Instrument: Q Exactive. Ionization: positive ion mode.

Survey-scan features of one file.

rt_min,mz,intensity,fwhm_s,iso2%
7.26,373.171,1.1e5,10,-
7.26,406.078,1.1e5,21,-
7.26,495.115,8.9e4,10,-
7.26,422.109,8.7e4,15,-
7.26,571.180,8.2e4,7,-
7.26,478.098,7.6e4,10,-
7.26,116.080,7.5e4,16,-
7.26,342.102,7.4e4,12,-
7.26,491.152,7.2e4,10,-
7.26,477.102,7.1e4,9,-
7.26,543.182,6.9e4,7,-
7.26,121.087,6.2e4,22,-
7.26,282.060,5.9e4,10,-
7.26,353.118,5.7e4,47,-
7.26,598.139,4.9e4,9,-
7.26,118.050,4.2e4,10,-
7.26,484.147,4.1e4,7,-
7.28,271.092,4.9e5,13,-
7.28,468.137,4.3e5,12,-
7.28,116.074,4.2e5,22,-
7.28,437.108,1.7e5,13,-
7.28,189.039,1.1e5,22,-
7.28,272.076,7.7e4,39,-
7.28,310.176,7.5e4,10,-
7.28,116.079,7.5e4,24,-
7.28,358.124,7.4e4,16,-
7.28,421.145,7.0e4,10,-
7.28,440.058,6.9e4,19,-
7.28,301.102,6.9e4,9,-
7.28,134.061,5.9e4,7,-
7.28,207.062,5.7e4,12,-
7.28,370.114,5.6e4,13,-
7.28,244.093,4.8e4,13,-
7.28,368.099,3.9e4,7,-
7.31,466.119,4.4e5,12,-
7.31,418.076,3.5e5,18,-
7.31,195.061,2.9e5,12,-
7.31,378.083,2.6e5,13,-
7.31,413.120,2.6e5,13,-
7.31,261.144,2.1e5,15,-
7.31,392.118,2.1e5,15,-
7.31,315.034,1.7e5,12,-
7.31,194.048,1.6e5,13,-
7.31,540.137,1.5e5,13,-
7.31,127.050,1.4e5,12,-
7.31,243.061,1.1e5,18,-
7.31,171.029,1.0e5,13,-
7.31,395.110,9.1e4,15,-
7.31,360.073,8.8e4,24,-
7.31,307.077,8.1e4,12,-
7.31,526.121,7.4e4,27,-
7.31,412.124,6.5e4,19,-
7.31,354.202,5.7e4,36,-
7.31,385.016,5.7e4,18,-
7.31,326.108,5.6e4,16,-
7.31,434.050,4.7e4,13,-
7.31,434.129,4.6e4,10,-
7.31,126.055,4.4e4,12,-
7.31,214.071,3.8e4,9,-
7.33,369.042,2.5e5,15,-
7.33,176.092,2.5e5,13,-
7.33,217.118,2.1e5,16,-
7.33,203.066,1.9e5,21,-
7.33,116.036,1.9e5,15,-
7.33,414.104,1.8e5,24,-
7.33,155.010,1.6e5,10,-
7.33,290.111,1.5e5,15,-
7.33,270.073,1.4e5,9,-
7.33,544.131,1.3e5,25,-
7.33,306.081,1.3e5,13,-
7.33,205.064,1.2e5,16,-
7.33,417.079,9.6e4,16,-
7.33,462.159,8.9e4,21,-
7.33,256.092,8.8e4,22,-
7.33,236.057,7.8e4,10,-
7.33,522.126,7.7e4,12,-
7.33,218.046,7.3e4,15,-
7.33,352.105,5.9e4,35,-
7.33,786.598,5.7e4,42,-
7.33,175.071,5.6e4,16,-
7.33,450.124,5.2e4,10,-
7.33,183.029,5.0e4,31,-
7.33,310.076,4.9e4,22,-
7.33,190.050,4.8e4,9,-
7.33,235.100,4.5e4,54,-
7.36,538.162,3.2e5,12,-
7.36,150.058,2.7e5,18,-
7.36,528.135,2.6e5,12,-
7.36,446.058,1.6e5,35,-
7.36,189.123,1.5e5,10,-
7.36,587.195,1.3e5,12,-
7.36,176.055,1.1e5,16,-
7.36,638.174,6.8e4,13,-
7.36,93.021,4.7e4,99,-
7.36,125.090,4.6e4,57,-
7.36,276.071,4.0e4,10,-
7.38,630.189,1.1e5,13,-
7.38,463.086,8.4e4,38,-
7.38,577.166,8.0e4,15,-
7.38,620.161,7.6e4,13,-
7.38,99.055,5.8e4,70,-
7.38,480.115,5.6e4,16,-
7.38,333.043,4.4e4,15,-
7.41,616.173,2.2e5,13,-
7.41,469.036,1.3e5,39,-
7.41,648.199,1.1e5,13,-
7.41,429.044,1.1e5,35,-
7.41,356.121,7.9e4,10,-
7.41,191.111,6.4e4,21,-
7.41,182.075,5.2e4,10,-
7.41,588.137,5.0e4,10,-
7.41,155.070,5.0e4,7,-
7.41,103.039,4.2e4,41,-
7.41,174.998,4.1e4,9,-
7.41,215.111,3.9e4,7,-
7.41,256.175,3.8e4,23,-
7.43,150.076,2.3e5,25,-
7.43,138.049,2.0e5,22,-
7.43,606.147,1.9e5,12,-
7.43,233.135,1.3e5,12,-
7.43,130.159,1.2e5,109,-
7.43,192.117,1.2e5,12,-
7.43,142.096,1.1e5,12,-
7.43,230.066,9.5e4,24,-
7.43,192.101,9.2e4,15,-
7.43,273.038,9.0e4,22,-
7.43,615.175,7.9e4,9,-
7.43,129.092,7.6e4,13,-
7.43,182.090,7.3e4,10,-
7.43,184.060,6.9e4,34,-
7.43,366.148,6.9e4,12,-
7.43,192.179,5.9e4,7,-
7.43,183.078,5.1e4,13,-
7.43,98.077,4.4e4,7,-
7.46,127.076,4.8e5,15,-
7.46,123.044,3.8e5,15,-
7.46,156.075,3.1e5,13,-
7.46,147.044,3.0e5,13,-
7.46,119.049,2.5e5,13,-
7.46,144.096,2.3e5,13,-
7.46,122.081,1.3e5,12,-
7.46,499.067,6.6e4,23,-
7.46,470.131,6.4e4,12,-
7.46,199.108,4.6e4,21,-
7.46,170.118,4.5e4,44,-
7.46,412.144,4.4e4,9,-
7.46,128.071,4.3e4,63,-
7.46,137.060,4.0e4,7,-
7.48,173.081,2.6e5,15,-
7.48,453.173,1.7e5,10,-
7.48,366.096,1.6e5,10,-
7.48,786.163,1.6e5,12,-
7.48,205.097,1.4e5,16,-
7.48,425.092,1.4e5,31,-
7.48,194.113,1.1e5,13,-
7.48,289.072,9.4e4,23,-
7.48,276.090,9.1e4,18,-
7.48,450.169,7.7e4,12,-
7.48,223.101,5.3e4,47,-
7.48,633.200,5.3e4,10,-
7.51,115.039,3.8e5,19,-
7.51,171.077,3.6e5,15,-
7.51,229.154,1.3e5,19,-
7.51,286.061,8.8e4,23,-
7.51,463.029,8.3e4,31,-
7.51,324.092,8.0e4,30,-
7.51,517.097,5.7e4,22,-
7.51,118.065,5.3e4,9,-
7.51,343.233,5.0e4,12,-
7.51,163.133,4.6e4,32,-
7.51,555.112,4.6e4,13,-
7.51,231.124,4.4e4,38,-
7.51,366.052,4.3e4,15,-
7.53,308.133,3.0e5,26,-
7.53,423.092,2.1e5,36,-
7.53,451.136,1.5e5,18,-
7.53,367.049,1.5e5,24,-
7.53,153.066,1.2e5,19,-
7.53,760.583,1.1e5,30,-
7.53,137.071,9.9e4,30,-
7.53,130.086,8.1e4,12,-
7.53,147.055,6.3e4,38,-
7.53,237.196,5.7e4,60,-
7.53,721.505,4.1e4,21,-
7.56,389.118,3.0e5,21,-
7.56,205.191,1.8e5,93,-
7.56,366.139,1.6e5,29,-
7.56,148.097,1.5e5,17,-
7.56,265.103,1.3e5,23,-
7.56,319.063,1.1e5,36,-
7.56,263.064,6.9e4,17,-
7.56,326.084,5.4e4,20,-
7.56,186.124,4.2e4,20,-
7.56,450.140,4.1e4,16,-
7.58,197.045,1.2e5,23,-
7.58,275.074,7.0e4,43,-
7.58,389.031,5.8e4,20,-
7.58,228.232,4.6e4,27,-
7.61,301.031,8.8e4,27,-
7.61,492.097,6.3e4,20,-
